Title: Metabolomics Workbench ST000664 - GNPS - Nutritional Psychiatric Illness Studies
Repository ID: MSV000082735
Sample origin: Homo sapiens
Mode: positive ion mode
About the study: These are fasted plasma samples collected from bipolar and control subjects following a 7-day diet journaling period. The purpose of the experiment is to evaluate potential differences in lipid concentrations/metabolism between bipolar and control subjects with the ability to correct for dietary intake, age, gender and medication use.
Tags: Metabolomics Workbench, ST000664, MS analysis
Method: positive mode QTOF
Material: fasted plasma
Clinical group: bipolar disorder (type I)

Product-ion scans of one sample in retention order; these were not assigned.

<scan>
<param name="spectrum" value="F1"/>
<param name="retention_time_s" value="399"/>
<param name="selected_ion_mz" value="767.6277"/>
<productMz>184.0737 185.0767 341.3036 342.3055 625.5186 626.5208 765.1108</productMz>
<I>0.973 0.206 0.042 0.046 0.077 1.000 0.059</I>
</scan>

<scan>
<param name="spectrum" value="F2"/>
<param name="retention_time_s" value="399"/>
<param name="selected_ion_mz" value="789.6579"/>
<productMz>184.0727 606.4866 648.5011 729.4702 730.4821 731.6024 772.5842 773.5668 784.5726</productMz>
<I>0.557 0.069 0.041 0.046 0.360 1.000 0.059 0.040 0.091</I>
</scan>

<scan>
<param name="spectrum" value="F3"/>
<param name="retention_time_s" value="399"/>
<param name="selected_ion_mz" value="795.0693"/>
<productMz>184.0730 185.0764 186.0782 611.4966 735.4951 736.5750</productMz>
<I>1.000 0.203 0.079 0.081 0.075 0.228</I>
</scan>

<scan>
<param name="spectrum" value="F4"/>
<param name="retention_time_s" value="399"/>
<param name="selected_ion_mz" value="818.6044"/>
<productMz>184.0735 760.5818 815.9787 818.6001</productMz>
<I>0.279 0.254 0.016 1.000</I>
</scan>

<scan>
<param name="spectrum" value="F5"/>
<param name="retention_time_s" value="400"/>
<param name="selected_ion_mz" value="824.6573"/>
<productMz>184.0727 766.5739</productMz>
<I>0.314 1.000</I>
</scan>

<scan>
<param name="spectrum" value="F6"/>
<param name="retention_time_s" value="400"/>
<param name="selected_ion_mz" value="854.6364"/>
<productMz>184.0735 796.5840 854.6320</productMz>
<I>0.119 1.000 0.281</I>
</scan>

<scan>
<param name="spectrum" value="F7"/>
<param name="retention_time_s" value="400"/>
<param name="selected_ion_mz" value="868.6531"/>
<productMz>184.0731 810.5974 868.6454</productMz>
<I>0.112 1.000 0.175</I>
</scan>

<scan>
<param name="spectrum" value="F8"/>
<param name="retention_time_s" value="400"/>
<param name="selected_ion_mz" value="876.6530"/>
<productMz>184.0729 818.6008 876.6544</productMz>
<I>0.119 1.000 0.115</I>
</scan>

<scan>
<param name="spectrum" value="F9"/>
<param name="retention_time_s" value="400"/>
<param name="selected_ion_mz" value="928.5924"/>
<productMz>184.0714 734.5670 928.5858</productMz>
<I>0.120 1.000 0.332</I>
</scan>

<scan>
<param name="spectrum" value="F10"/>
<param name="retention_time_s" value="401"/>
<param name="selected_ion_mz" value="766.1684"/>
<productMz>184.0739 341.3044 625.5174</productMz>
<I>0.390 0.061 1.000</I>
</scan>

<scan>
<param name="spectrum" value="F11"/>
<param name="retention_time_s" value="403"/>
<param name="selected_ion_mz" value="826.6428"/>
<productMz>184.0728 768.5867 826.6315</productMz>
<I>0.138 1.000 0.196</I>
</scan>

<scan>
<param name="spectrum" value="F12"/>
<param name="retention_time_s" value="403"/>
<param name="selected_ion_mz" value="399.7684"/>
<productMz>163.0173 295.1953 321.2074 322.2273 339.2184 399.7683</productMz>
<I>0.042 0.135 1.000 0.056 0.066 0.153</I>
</scan>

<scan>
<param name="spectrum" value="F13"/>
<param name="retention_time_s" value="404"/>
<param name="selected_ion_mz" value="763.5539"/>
<productMz>184.0735 185.0763 186.0777 187.0810 761.1408</productMz>
<I>1.000 0.480 0.363 0.051 0.077</I>
</scan>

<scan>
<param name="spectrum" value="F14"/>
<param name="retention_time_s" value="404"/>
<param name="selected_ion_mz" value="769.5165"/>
<productMz>184.0735 185.0761 628.5314 760.5814 761.5844 762.5871</productMz>
<I>0.630 0.108 0.045 1.000 0.827 0.043</I>
</scan>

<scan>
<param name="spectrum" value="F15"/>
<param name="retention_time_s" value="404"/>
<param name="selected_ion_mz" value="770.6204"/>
<productMz>184.0731 185.0758 186.0775 629.5374 760.5793 761.5836 762.5860 763.5887</productMz>
<I>1.000 0.184 0.062 0.046 0.309 0.619 0.603 0.220</I>
</scan>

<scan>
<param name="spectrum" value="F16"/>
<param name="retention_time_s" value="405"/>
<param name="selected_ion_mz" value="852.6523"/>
<productMz>184.0731 794.6033 852.6571</productMz>
<I>0.127 1.000 0.123</I>
</scan>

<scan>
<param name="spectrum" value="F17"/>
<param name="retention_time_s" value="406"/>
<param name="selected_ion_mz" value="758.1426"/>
<productMz>184.0739 185.0765</productMz>
<I>1.000 0.050</I>
</scan>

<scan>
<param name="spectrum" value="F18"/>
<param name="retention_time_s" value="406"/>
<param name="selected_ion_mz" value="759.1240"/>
<productMz>184.0739 185.0758</productMz>
<I>1.000 0.136</I>
</scan>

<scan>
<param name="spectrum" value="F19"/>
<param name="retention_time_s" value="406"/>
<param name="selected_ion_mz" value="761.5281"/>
<productMz>86.0985 125.0007 184.0733 184.8505 184.9628 185.0758 497.3404 759.1481</productMz>
<I>0.043 0.103 1.000 0.050 0.062 0.368 0.051 0.186</I>
</scan>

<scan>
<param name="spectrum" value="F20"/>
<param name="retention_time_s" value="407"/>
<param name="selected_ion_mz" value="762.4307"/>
<productMz>125.0006 184.0737 185.0765 186.0782 760.1425</productMz>
<I>0.060 1.000 0.519 0.257 0.131</I>
</scan>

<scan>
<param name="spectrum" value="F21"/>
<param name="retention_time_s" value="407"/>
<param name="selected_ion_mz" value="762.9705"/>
<productMz>125.0007 184.0741 185.0767 186.0781 760.1420</productMz>
<I>0.052 1.000 0.412 0.184 0.053</I>
</scan>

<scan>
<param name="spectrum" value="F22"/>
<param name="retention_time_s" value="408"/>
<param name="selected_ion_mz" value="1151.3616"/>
<productMz>184.0728 723.4790 760.5793 761.5880 782.5627 783.5624 1151.3553</productMz>
<I>0.076 0.048 0.777 0.137 1.000 0.103 0.243</I>
</scan>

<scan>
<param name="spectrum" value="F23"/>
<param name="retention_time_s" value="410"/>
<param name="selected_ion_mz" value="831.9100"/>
<productMz>184.0734 810.5983 811.6016 812.6097</productMz>
<I>0.432 0.962 1.000 0.172</I>
</scan>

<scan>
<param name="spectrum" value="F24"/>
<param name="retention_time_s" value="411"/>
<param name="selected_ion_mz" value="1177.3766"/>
<productMz>184.0736 760.5815 761.5850 782.5582 783.5690 784.5804 786.6002 810.5955 834.5941 1177.3605</productMz>
<I>0.218 1.000 0.278 0.336 0.195 0.099 0.323 0.228 0.697 0.434</I>
</scan>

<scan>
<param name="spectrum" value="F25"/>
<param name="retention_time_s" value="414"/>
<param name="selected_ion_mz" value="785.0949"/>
<productMz>184.0730 185.0767 782.5517</productMz>
<I>1.000 0.074 0.050</I>
</scan>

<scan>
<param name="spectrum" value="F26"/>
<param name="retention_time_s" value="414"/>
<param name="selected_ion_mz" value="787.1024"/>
<productMz>86.0975 125.0000 184.0730 184.9630 185.0753 784.0747 785.0820</productMz>
<I>0.043 0.091 1.000 0.047 0.135 0.047 0.052</I>
</scan>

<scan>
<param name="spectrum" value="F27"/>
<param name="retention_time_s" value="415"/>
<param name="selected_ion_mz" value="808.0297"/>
<productMz>184.0730 185.0769 625.5102 749.5015 786.5980 787.6031 788.6027</productMz>
<I>0.576 0.073 0.046 0.058 0.672 1.000 0.414</I>
</scan>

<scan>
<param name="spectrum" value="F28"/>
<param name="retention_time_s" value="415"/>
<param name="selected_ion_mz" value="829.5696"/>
<productMz>184.0718 506.3408 506.3712 526.3299 771.6006 786.6063 787.6081 788.6168 810.6023 811.6450</productMz>
<I>1.000 0.090 0.104 0.195 0.292 0.126 0.120 0.086 0.110 0.116</I>
</scan>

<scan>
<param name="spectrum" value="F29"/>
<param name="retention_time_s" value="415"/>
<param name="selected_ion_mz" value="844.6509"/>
<productMz>184.0723 786.5968 844.6472</productMz>
<I>0.130 1.000 0.168</I>
</scan>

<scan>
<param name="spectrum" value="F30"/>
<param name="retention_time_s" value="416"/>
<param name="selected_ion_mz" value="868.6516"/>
<productMz>184.0730 810.5986 868.6464</productMz>
<I>0.114 1.000 0.173</I>
</scan>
